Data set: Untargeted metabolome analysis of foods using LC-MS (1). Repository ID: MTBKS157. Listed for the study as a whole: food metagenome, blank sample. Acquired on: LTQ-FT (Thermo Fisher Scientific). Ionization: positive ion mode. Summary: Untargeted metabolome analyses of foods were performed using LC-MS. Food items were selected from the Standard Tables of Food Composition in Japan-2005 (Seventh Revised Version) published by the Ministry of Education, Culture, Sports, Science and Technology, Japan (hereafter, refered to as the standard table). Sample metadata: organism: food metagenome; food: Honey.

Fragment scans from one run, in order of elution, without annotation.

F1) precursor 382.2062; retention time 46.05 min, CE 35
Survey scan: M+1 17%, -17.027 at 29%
292.107 2
311.119 13
347.083 100
364.847 26

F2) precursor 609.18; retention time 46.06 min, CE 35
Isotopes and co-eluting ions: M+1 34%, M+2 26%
301.115 10
463.062 100
591.284 2

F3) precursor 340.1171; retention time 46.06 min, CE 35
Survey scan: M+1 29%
238.050 40
278.130 19
280.196 3
294.194 14
296.245 12
304.109 3
322.099 100

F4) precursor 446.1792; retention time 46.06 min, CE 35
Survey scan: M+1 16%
226.115 8
272.112 83
273.181 5
300.182 9
328.151 7
334.369 4
346.239 100
384.311 4
400.135 3
427.167 2
428.187 14

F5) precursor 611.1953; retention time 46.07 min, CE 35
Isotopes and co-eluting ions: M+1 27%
419.420 99
430.390 100
431.945 27
433.218 59
449.161 26
451.416 71
452.159 49
463.195 27
464.721 56
466.412 63
487.401 40
516.215 58
542.439 28
568.703 27
576.360 62
585.476 39
594.327 76
595.387 59

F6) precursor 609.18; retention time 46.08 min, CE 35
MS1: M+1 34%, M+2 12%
301.188 10
463.198 100

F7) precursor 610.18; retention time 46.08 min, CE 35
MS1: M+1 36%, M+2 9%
301.168 11
302.175 4
448.254 2
463.154 100
464.127 99
591.257 2
592.432 3

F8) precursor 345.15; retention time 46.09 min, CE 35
127.019 11
144.841 4
165.039 18
183.006 63
194.955 5
200.884 33
245.200 6
263.007 5
273.015 3
278.221 9
278.932 17
291.029 50
299.153 6
301.282 3
309.156 21
317.282 3
327.068 100
328.203 5

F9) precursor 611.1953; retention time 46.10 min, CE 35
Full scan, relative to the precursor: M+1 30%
200.769 62
251.240 33
340.344 32
377.456 46
413.395 40
426.866 26
433.225 52
449.268 27
451.174 81
465.389 23
466.135 25
467.103 22
535.742 37
576.443 51
577.467 34
586.394 27
594.466 100
595.394 90

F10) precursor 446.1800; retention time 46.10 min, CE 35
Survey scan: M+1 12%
226.140 8
254.047 5
272.184 88
328.241 6
346.166 100
400.181 3
427.512 6
428.269 19

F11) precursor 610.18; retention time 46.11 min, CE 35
301.147 11
302.029 4
463.093 100
464.088 62

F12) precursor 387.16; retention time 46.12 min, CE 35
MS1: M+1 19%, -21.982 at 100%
145.888 4
185.090 4
225.100 97
226.055 4
267.205 12
275.822 3
281.115 4
282.251 8
283.302 2
297.210 18
309.275 3
327.195 87
341.289 5
351.300 4
367.244 3
369.335 100
370.261 5
